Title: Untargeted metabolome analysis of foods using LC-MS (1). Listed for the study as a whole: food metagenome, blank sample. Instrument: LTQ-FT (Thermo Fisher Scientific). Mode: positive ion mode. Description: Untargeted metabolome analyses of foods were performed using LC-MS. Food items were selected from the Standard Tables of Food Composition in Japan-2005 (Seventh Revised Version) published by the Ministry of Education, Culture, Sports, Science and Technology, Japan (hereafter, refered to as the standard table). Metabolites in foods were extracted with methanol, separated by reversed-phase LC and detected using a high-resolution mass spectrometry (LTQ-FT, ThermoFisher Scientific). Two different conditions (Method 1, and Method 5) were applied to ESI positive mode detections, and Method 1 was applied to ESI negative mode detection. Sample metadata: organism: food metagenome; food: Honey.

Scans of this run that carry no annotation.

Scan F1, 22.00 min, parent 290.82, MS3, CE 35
vs (above 60% of base peak) | 244.139
s (25-60%) | 185.040	230.469	243.118	263.176	273.092

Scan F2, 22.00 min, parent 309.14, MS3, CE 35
vs (above 60% of base peak) | 245.777	291.115	292.325
s (25-60%) | 165.205	172.917	182.142	199.237	239.392	263.252	265.001
m (5-25%) | 254.840	281.299

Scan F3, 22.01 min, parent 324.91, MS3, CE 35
vs (above 60% of base peak) | 162.632	288.773
s (25-60%) | 144.867	258.613	271.080
m (5-25%) | 295.167	307.204
w (below 5%) | 126.957	289.419

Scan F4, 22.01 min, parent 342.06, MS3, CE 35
vs (above 60% of base peak) | 288.881	324.508
s (25-60%) | 144.782
m (5-25%) | 126.871	162.160	163.054	180.003	181.106	198.125	200.176	213.996	226.251	238.180	240.203	242.305	254.048	258.506	261.216	263.874	268.434	271.165	288.264	294.055	307.004	314.272	325.333
w (below 5%) | 177.890	264.540	278.121

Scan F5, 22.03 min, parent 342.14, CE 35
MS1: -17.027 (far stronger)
vs (above 60% of base peak) | 324.151	325.051
s (25-60%) | 288.818
m (5-25%) | 162.839	179.970	252.997	271.023	276.127	306.221
w (below 5%) | 144.823	232.258	246.994	307.104

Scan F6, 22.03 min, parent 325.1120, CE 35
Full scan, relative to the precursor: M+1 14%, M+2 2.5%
vs (above 60% of base peak) | 290.891
s (25-60%) | 273.072	288.765	309.024
m (5-25%) | 144.861	164.890	249.044	254.967	260.161	260.909	270.081	271.036	290.209
w (below 5%) | 128.052	147.009	163.958	219.032	248.232	250.991	253.118	259.031	281.087	291.861

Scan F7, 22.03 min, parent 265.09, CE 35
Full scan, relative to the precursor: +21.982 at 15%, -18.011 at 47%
vs (above 60% of base peak) | 247.013
s (25-60%) | 219.075	229.144
m (5-25%) | 137.027	151.027	167.062	174.969	181.170	201.225	205.047	223.043	234.926	237.128	249.269
w (below 5%) | 103.918	109.082	127.135	153.074	163.089	171.048	188.893	209.143	236.255	247.979

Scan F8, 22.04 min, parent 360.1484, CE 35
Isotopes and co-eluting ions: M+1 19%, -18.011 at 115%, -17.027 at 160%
vs (above 60% of base peak) | 325.081
s (25-60%) | 342.060
m (5-25%) | 288.885
w (below 5%) | 145.047	162.953	180.082	198.159	258.770	270.233	332.296	342.941

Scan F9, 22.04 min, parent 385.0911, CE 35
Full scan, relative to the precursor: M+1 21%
vs (above 60% of base peak) | 295.012	324.998	367.038
s (25-60%) | 277.024	349.077
m (5-25%) | 259.009	265.007	307.044	331.026	366.284
w (below 5%) | 145.009	289.135	301.199	318.715	336.970	341.033

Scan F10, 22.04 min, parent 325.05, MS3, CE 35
vs (above 60% of base peak) | 288.821
s (25-60%) | 270.512	271.187
m (5-25%) | 144.885	162.805	191.224	217.140	231.173	258.501	259.250	276.056	307.149
w (below 5%) | 116.970	199.088	222.631

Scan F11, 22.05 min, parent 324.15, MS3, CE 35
vs (above 60% of base peak) | 276.257
s (25-60%) | 306.234
m (5-25%) | 204.112	216.274	218.905	224.065	264.400	270.127	280.078
w (below 5%) | 198.293	205.953	219.937	237.345	252.053	274.335	277.967	288.272	296.467

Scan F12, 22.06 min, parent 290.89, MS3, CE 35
vs (above 60% of base peak) | 235.007	263.409	272.997
s (25-60%) | 144.853

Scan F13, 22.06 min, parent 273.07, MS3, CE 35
vs (above 60% of base peak) | 129.035
s (25-60%) | 99.122	128.299	191.157

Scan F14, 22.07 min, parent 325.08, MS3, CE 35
vs (above 60% of base peak) | 162.825	288.880
s (25-60%) | 123.480	271.045
m (5-25%) | 96.926	126.834	144.813	222.860	248.610	276.549

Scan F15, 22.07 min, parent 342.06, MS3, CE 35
vs (above 60% of base peak) | 288.977
s (25-60%) | 93.936

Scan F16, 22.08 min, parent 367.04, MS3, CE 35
vs (above 60% of base peak) | 349.026
m (5-25%) | 276.960	300.977	306.910	318.997	331.048	336.971
w (below 5%) | 220.787	259.073

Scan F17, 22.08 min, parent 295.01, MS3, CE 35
vs (above 60% of base peak) | 276.990
m (5-25%) | 264.992
w (below 5%) | 204.685	221.014	234.986	258.898

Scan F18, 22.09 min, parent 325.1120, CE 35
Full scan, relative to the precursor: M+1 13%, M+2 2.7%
vs (above 60% of base peak) | 288.776
m (5-25%) | 144.899	162.950	252.992	258.780	271.098	306.955
w (below 5%) | 126.973	216.975	247.073	257.993	268.219	269.216

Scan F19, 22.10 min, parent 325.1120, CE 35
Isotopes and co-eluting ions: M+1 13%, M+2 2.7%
vs (above 60% of base peak) | 289.919
s (25-60%) | 269.211	272.105
m (5-25%) | 162.818	163.953	253.949	259.198	260.006	289.168	308.196
w (below 5%) | 126.969	127.936	145.881	241.859	248.144	268.141	270.071	270.911	290.831

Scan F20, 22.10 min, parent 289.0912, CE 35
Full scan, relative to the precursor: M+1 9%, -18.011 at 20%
vs (above 60% of base peak) | 271.008
s (25-60%) | 126.963	253.070
m (5-25%) | 144.981	162.823	199.117	199.869	208.065	211.059	222.968	234.914	240.864	243.148	280.097
w (below 5%) | 139.113	171.066	181.190	182.998	187.065	191.038	225.108	229.167	260.996

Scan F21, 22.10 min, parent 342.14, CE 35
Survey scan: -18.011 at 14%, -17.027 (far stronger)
vs (above 60% of base peak) | 324.106	325.064
m (5-25%) | 162.830	252.052	258.976	261.132	271.076	276.235	288.330	289.002	306.005	307.280
w (below 5%) | 126.939	136.008	139.929	145.057	191.045	208.056	218.024	227.099	252.962	258.116	262.198	270.092	272.162	298.327	312.264	327.731	332.757

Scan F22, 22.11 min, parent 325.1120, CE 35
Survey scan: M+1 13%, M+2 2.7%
vs (above 60% of base peak) | 290.816
s (25-60%) | 288.740
m (5-25%) | 164.991	253.024	261.208	270.773	273.054	309.148
w (below 5%) | 129.008	145.038	152.033	162.917	164.012	213.069	218.780	224.851	229.253	250.886	255.004	299.255

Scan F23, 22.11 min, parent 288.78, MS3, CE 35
vs (above 60% of base peak) | 271.056
s (25-60%) | 211.283
m (5-25%) | 126.891	143.096	152.888	173.090	198.877	203.106	242.892	252.992

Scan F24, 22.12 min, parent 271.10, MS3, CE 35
vs (above 60% of base peak) | 235.087	241.202
s (25-60%) | 126.875	180.948	207.306	253.110
m (5-25%) | 97.057	108.930	112.799	128.870	135.026	144.806	146.875	151.165	162.986	176.784	185.019	193.111	205.059	210.969	223.141	225.037
w (below 5%) | 121.305	131.062	137.240	157.004	172.712	186.966	212.712	213.487	217.097	243.176

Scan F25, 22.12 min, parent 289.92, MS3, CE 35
vs (above 60% of base peak) | 272.142
s (25-60%) | 224.277	235.798	254.181
m (5-25%) | 126.807	128.042	145.459	214.858

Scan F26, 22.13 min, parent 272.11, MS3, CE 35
vs (above 60% of base peak) | 254.071
s (25-60%) | 128.062
m (5-25%) | 96.707	111.050	154.122	206.236	208.086	212.116	217.979	224.380	226.090	241.259	242.150	243.133

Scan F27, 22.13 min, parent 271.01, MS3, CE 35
vs (above 60% of base peak) | 127.046	211.141	253.242
s (25-60%) | 111.100	242.909
m (5-25%) | 109.105	123.220	144.889	145.851	150.946	159.116	169.112	187.246	189.861	191.010	205.172	207.087	228.831	235.032

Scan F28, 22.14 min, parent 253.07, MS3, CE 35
vs (above 60% of base peak) | 235.126
s (25-60%) | 207.103	223.283
m (5-25%) | 120.866	124.831	126.893	137.101	139.065	150.871	160.959	168.978	177.536	179.055	181.173	193.046	197.174	199.019	205.073	211.222	217.163
w (below 5%) | 225.233

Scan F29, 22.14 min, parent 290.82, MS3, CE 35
vs (above 60% of base peak) | 273.048
s (25-60%) | 255.165

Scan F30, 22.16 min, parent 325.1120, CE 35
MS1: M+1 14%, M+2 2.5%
vs (above 60% of base peak) | 288.906
s (25-60%) | 270.979
m (5-25%) | 144.905	162.824	253.107	258.879	288.293	306.996
w (below 5%) | 127.065	216.966	247.089	258.107	268.201	269.182

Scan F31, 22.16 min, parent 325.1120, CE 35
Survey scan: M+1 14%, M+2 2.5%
vs (above 60% of base peak) | 269.185	289.990
s (25-60%) | 272.056	308.068
m (5-25%) | 163.006	164.015	254.056	259.745	268.131	270.184	291.120
w (below 5%) | 126.996	144.818	145.898	200.064	202.064	212.152	218.021	225.925	230.122	236.268	244.115	248.036	282.165	296.127	309.222	316.748

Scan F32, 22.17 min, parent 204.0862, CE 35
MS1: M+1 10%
vs (above 60% of base peak) | 167.915
s (25-60%) | 114.017	125.914	185.984
m (5-25%) | 95.947	138.033	144.034	150.016	156.025
w (below 5%) | 83.919	97.008	126.985	144.977	187.078

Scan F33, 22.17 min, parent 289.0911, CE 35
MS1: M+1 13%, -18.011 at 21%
vs (above 60% of base peak) | 126.970	271.075
s (25-60%) | 253.020
m (5-25%) | 98.873	144.985	162.944	181.030	198.965	208.105	211.050	223.024	225.078	241.022	242.923	280.083
w (below 5%) | 96.939	164.942	173.125	186.981	191.089	200.066	201.005	205.050	209.093	217.140	229.096	231.263	232.873	234.983	261.097

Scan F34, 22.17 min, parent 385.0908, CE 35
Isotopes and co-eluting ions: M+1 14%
vs (above 60% of base peak) | 295.033	325.005	366.990
s (25-60%) | 277.041	349.059
m (5-25%) | 222.767	258.899	306.969
w (below 5%) | 264.954	294.097	319.056	325.912	330.960	336.698	367.772

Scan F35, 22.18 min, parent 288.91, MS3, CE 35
vs (above 60% of base peak) | 253.151
s (25-60%) | 164.986	210.948	250.955	261.005
m (5-25%) | 117.137	147.205	151.071	193.269	223.010	271.174
w (below 5%) | 202.911	243.009

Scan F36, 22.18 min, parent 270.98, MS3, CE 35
vs (above 60% of base peak) | 253.137
s (25-60%) | 241.132
m (5-25%) | 96.871	122.977	127.211	144.947	168.943	175.045	181.023	193.092	205.049	207.191	216.995	234.920
w (below 5%) | 82.970	137.010	177.232	197.019	223.070	242.783

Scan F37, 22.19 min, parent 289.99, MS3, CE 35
vs (above 60% of base peak) | 254.122
s (25-60%) | 128.069	211.429	272.130
m (5-25%) | 159.916	164.260	180.954	183.278	203.899	225.936	236.093	242.020	270.930

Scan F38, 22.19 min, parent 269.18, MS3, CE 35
vs (above 60% of base peak) | 213.083	253.413

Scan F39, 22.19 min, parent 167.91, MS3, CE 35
vs (above 60% of base peak) | 109.965	126.030
s (25-60%) | 150.036
m (5-25%) | 127.029	138.034	140.015
w (below 5%) | 96.912	108.750	121.836	125.019

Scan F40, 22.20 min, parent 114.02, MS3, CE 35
vs (above 60% of base peak) | 95.860
